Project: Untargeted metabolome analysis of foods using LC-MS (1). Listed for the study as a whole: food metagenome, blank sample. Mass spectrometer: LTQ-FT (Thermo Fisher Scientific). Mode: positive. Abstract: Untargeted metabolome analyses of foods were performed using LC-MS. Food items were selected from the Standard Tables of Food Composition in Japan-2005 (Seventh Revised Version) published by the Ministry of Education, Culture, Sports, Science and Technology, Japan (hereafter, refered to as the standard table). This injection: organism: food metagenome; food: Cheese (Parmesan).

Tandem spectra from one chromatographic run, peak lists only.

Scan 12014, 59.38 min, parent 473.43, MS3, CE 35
strong (over 40%)	360.294	376.362
medium (10 to 40%)	217.081	245.071	279.090	342.195	455.458
weak (up to 10%)	195.159	358.056	386.508	427.212

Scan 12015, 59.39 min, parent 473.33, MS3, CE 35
strong (over 40%)	244.994	360.286	376.145
medium (10 to 40%)	194.912	217.006	342.289	358.358
weak (up to 10%)	125.838	167.045	279.132	308.296	377.123	427.289	428.295	455.275	470.775

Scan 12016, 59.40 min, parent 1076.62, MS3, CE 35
strong (over 40%)	1059.623
medium (10 to 40%)	553.347	570.417	603.451	669.358	712.440	766.580	814.640	832.607	865.494	866.473	887.682	903.558	908.223	913.573	937.641	962.778	977.550	991.572	993.643	1005.647	1058.551
weak (up to 10%)	501.357	598.537	842.681	894.573	960.598	979.639

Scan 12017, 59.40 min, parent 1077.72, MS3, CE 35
strong (over 40%)	994.528	1060.704
medium (10 to 40%)	598.507	599.278	603.444	615.622	661.559	669.305	670.684	740.247	767.338	815.014	833.627	866.593	891.101	904.674	909.812	914.746	918.722	923.913	935.808	961.598	962.220	963.834	978.775	980.765	1006.315	1059.681

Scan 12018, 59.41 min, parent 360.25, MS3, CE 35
strong (over 40%)	245.061
weak (up to 10%)	115.787	217.137	328.317

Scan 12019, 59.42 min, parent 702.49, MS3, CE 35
strong (over 40%)	555.371
medium (10 to 40%)	412.412	458.439
weak (up to 10%)	440.265	448.249	666.254

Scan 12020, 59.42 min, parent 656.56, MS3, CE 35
strong (over 40%)	257.835	297.571	412.595	440.406	537.217	638.019
medium (10 to 40%)	396.202	401.956

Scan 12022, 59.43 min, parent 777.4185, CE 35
strong (over 40%)	360.226	523.365	662.195
medium (10 to 40%)	245.175	418.232	515.202	622.237	634.102	670.816	676.654	751.735
weak (up to 10%)	254.980	507.222	628.221	708.135	713.426	717.239	729.746	731.807	733.647	741.574	749.400

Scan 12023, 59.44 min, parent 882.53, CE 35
strong (over 40%)	473.377	474.419
medium (10 to 40%)	572.418	573.416	750.359	751.266	810.542	811.586	845.983	860.717	865.201
weak (up to 10%)	342.281	546.886	558.313	563.394	588.540	713.483	723.624	739.601	752.994	803.274	806.673	820.966	836.130	837.326	855.019	861.447	865.932

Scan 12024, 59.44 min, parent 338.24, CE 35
strong (over 40%)	292.205	320.193
medium (10 to 40%)	109.891	155.938

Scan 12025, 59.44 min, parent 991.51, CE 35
strong (over 40%)	489.418	817.759	919.410	947.410	948.854	952.719	978.925
medium (10 to 40%)	316.208	503.141	537.515	632.393	712.695	747.626	766.262	776.339	800.763	844.599	907.653	923.599	930.418	932.662	943.633	951.442	953.619
weak (up to 10%)	406.260	851.253	878.727	963.708

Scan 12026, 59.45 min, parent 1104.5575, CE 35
strong (over 40%)	1076.659
medium (10 to 40%)	1077.739	1086.803
weak (up to 10%)	745.578	913.675	962.676	977.601	991.655	1005.641	1006.695	1017.788	1043.560	1044.858	1045.658	1059.138	1059.883	1060.672	1087.801

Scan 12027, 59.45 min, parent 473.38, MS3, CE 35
strong (over 40%)	360.219	376.311
medium (10 to 40%)	245.338	279.261	377.395
weak (up to 10%)	165.951	261.282	291.436	343.231	345.603	361.214	427.515

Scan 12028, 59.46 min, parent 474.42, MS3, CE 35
strong (over 40%)	361.242	377.498
medium (10 to 40%)	146.540	218.300	279.220	376.451	394.930	456.289

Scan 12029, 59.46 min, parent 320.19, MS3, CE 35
strong (over 40%)	292.261
medium (10 to 40%)	110.020

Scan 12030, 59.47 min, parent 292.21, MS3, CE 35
strong (over 40%)	110.001
weak (up to 10%)	93.024	274.016	275.162

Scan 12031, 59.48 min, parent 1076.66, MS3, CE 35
strong (over 40%)	669.498	1059.699
medium (10 to 40%)	603.536	712.447	745.628	766.575	832.540	865.683	903.680	908.566	913.395	914.310	960.746	962.116	962.783	977.749	979.641	991.679	993.715	1005.645	1058.595
weak (up to 10%)	501.298	598.106	842.614	866.655	894.496	934.442	937.598

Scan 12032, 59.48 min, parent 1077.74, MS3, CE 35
strong (over 40%)	604.565	767.583	888.554	914.628	964.048	978.905	994.414	1006.776	1060.159	1060.969
medium (10 to 40%)	457.507	502.547	713.451	772.870	800.756	803.950	817.808	833.749	851.695	860.969	867.486	904.702	909.829	961.720	963.194	966.596	980.599	992.598

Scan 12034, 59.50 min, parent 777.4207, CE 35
strong (over 40%)	360.202	523.426	662.281
medium (10 to 40%)	245.144	515.121	622.368	734.361	754.859	766.327
weak (up to 10%)	263.249	418.121	535.470	609.281	633.958	634.635	660.222	668.728	731.936	737.826	739.805	765.424	767.491	768.248

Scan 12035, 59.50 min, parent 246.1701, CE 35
strong (over 40%)	200.024	228.003
weak (up to 10%)	131.986

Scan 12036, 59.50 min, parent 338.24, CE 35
strong (over 40%)	156.102	292.193	320.221
medium (10 to 40%)	109.930
weak (up to 10%)	137.859

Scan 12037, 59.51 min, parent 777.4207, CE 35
strong (over 40%)	360.121	747.488	765.419	767.226	769.214
medium (10 to 40%)	361.183	419.042	523.409	524.493	614.709	622.700	634.110	662.573	663.354	664.645	697.431	705.644	732.073	733.818	739.152	752.818	761.599
weak (up to 10%)	550.797	554.672	579.647	623.560	649.251	681.013

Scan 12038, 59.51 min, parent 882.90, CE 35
strong (over 40%)	473.305	474.403	810.626	862.838	868.783
medium (10 to 40%)	405.925	573.413	668.557	713.630	751.245	770.976	777.852	799.213	803.279	804.041	805.162	807.532	811.495	832.733	839.490	843.701	854.578	859.696	863.612	864.311	865.505	866.335	870.725

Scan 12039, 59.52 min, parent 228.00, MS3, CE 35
strong (over 40%)	200.107

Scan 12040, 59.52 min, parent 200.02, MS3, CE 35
strong (over 40%)	85.994
medium (10 to 40%)	143.859
weak (up to 10%)	115.729	132.052	182.282

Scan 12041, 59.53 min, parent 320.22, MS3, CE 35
strong (over 40%)	292.272
weak (up to 10%)	109.981

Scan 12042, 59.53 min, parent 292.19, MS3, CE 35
strong (over 40%)	110.040
medium (10 to 40%)	93.023

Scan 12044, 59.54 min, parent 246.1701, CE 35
strong (over 40%)	200.050	227.983
weak (up to 10%)	132.035

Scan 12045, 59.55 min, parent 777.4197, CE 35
strong (over 40%)	360.240	361.310	524.200	662.586	663.265
medium (10 to 40%)	245.127	418.091	523.247	622.408	623.445	661.807	707.586	720.929	762.272
weak (up to 10%)	246.180	409.239	419.028	465.017	516.268	546.363	566.408	570.565	633.697	635.138	645.457	726.153	736.606	760.420

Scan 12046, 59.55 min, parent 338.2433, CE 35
strong (over 40%)	156.061	292.298	320.282
medium (10 to 40%)	110.004
weak (up to 10%)	137.958

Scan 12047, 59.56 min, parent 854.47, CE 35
strong (over 40%)	698.046	810.468	811.585	842.043
medium (10 to 40%)	405.908	667.676	713.393	714.759	719.819	728.679	736.518	739.741	744.768	748.871	756.495	760.302	765.031	773.682	777.300	784.650	797.135	816.034	825.025	829.561	830.526	837.181	845.475	847.968

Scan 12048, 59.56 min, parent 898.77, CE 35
strong (over 40%)	777.961	810.533	855.043	865.413	872.582	874.498	879.330	881.588	882.956
medium (10 to 40%)	405.891	616.427	675.809	680.124	700.528	732.674	737.323	739.446	794.641	803.494	807.670	811.580	816.548	848.229	857.880	862.845	870.582	871.786	877.212

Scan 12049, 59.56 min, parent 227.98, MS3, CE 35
strong (over 40%)	200.076
weak (up to 10%)	210.144

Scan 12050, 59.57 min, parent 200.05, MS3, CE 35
strong (over 40%)	86.002
medium (10 to 40%)	143.952
weak (up to 10%)	115.456	131.852	182.219

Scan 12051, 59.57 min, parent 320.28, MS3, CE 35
strong (over 40%)	292.266
medium (10 to 40%)	109.956
weak (up to 10%)	125.845	274.259

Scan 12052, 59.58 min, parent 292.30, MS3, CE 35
strong (over 40%)	110.016
medium (10 to 40%)	92.761	134.992
weak (up to 10%)	113.301

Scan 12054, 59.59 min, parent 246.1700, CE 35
strong (over 40%)	200.115	228.080
weak (up to 10%)	132.033

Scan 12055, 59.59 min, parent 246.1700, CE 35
strong (over 40%)	201.128	228.993
medium (10 to 40%)	200.257
weak (up to 10%)	132.075	133.111

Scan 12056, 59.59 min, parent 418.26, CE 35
strong (over 40%)	400.349
medium (10 to 40%)	304.261	351.253	369.233	401.370
weak (up to 10%)	230.153	241.219	258.057	277.973	279.163	287.206	288.031	302.152	306.919	320.023	329.263	330.252	335.369	337.039	344.255	346.900	355.039	372.196	378.355	383.415	387.061	394.321	404.308

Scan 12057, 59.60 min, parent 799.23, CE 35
strong (over 40%)	702.515
medium (10 to 40%)	656.457
weak (up to 10%)	382.418	545.441	555.393	643.382	644.673	684.218	703.703	736.795	739.132	745.326	746.131	749.063	755.587	758.600	765.803	766.945	769.248	771.395	774.735	775.797	779.003	780.156	781.162	781.763	783.442	787.639

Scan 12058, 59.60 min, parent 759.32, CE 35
strong (over 40%)	406.141	513.274	701.212	715.940	726.800	735.795	737.035	739.863	740.726	748.464	749.741
medium (10 to 40%)	514.604	587.725	595.634	619.928	620.895	642.366	644.573	648.096	691.870	707.572	713.684	724.302	728.444	729.947	731.900	737.969	750.691

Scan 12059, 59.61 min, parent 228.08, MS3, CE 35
strong (over 40%)	200.053

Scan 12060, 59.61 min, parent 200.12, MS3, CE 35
strong (over 40%)	85.975
medium (10 to 40%)	143.795
weak (up to 10%)	68.999	115.685	131.995	182.186

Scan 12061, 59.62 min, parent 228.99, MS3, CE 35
strong (over 40%)	201.141
medium (10 to 40%)	200.070
weak (up to 10%)	133.002	156.651	211.219

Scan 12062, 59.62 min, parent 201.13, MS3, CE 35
strong (over 40%)	85.971	87.036
medium (10 to 40%)	143.895	144.943
weak (up to 10%)	116.632	133.192	183.244

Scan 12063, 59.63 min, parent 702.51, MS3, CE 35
strong (over 40%)	555.480
weak (up to 10%)	412.490	448.458	458.369	537.134	556.624	684.639

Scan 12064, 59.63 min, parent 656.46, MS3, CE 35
strong (over 40%)	402.278	412.446	638.610
medium (10 to 40%)	411.835	440.500	501.501	525.475	637.980
weak (up to 10%)	248.914	266.213	277.030	294.180	458.256	535.461	570.440	639.415

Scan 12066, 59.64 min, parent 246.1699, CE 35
strong (over 40%)	201.077	229.005
weak (up to 10%)	132.022	133.080	200.204

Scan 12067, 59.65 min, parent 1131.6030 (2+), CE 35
strong (over 40%)	1980.180	1984.100
medium (10 to 40%)	1915.841	1923.817	1950.705	1961.025	1972.234	1973.751	1978.531	1981.393	1988.171	1995.031	1996.036
weak (up to 10%)	1212.343	1456.913	1769.421	1839.526	1882.969	1896.441	1904.303	1927.938	1952.219	1953.066	1990.828	1993.125	1994.031	1997.602	1999.358

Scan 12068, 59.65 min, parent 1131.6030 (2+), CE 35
strong (over 40%)	1904.330	1914.210	1936.044	1996.939	1998.121
medium (10 to 40%)	1854.842	1875.957	1924.614	1942.017	1950.182	1953.919	1954.600	1962.098	1965.507	1970.455	1973.840	1980.586	1981.848	1989.854	1993.687
weak (up to 10%)	1230.717	1289.046	1896.828	1911.277	1946.916	1947.911	1964.174	1972.880

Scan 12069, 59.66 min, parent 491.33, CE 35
strong (over 40%)	473.309
medium (10 to 40%)	155.961	180.972	200.078	246.037	253.116	265.195	326.159	355.194	357.961	360.035	375.880	410.971	447.278	474.500
weak (up to 10%)	255.146	271.709	299.214	377.284
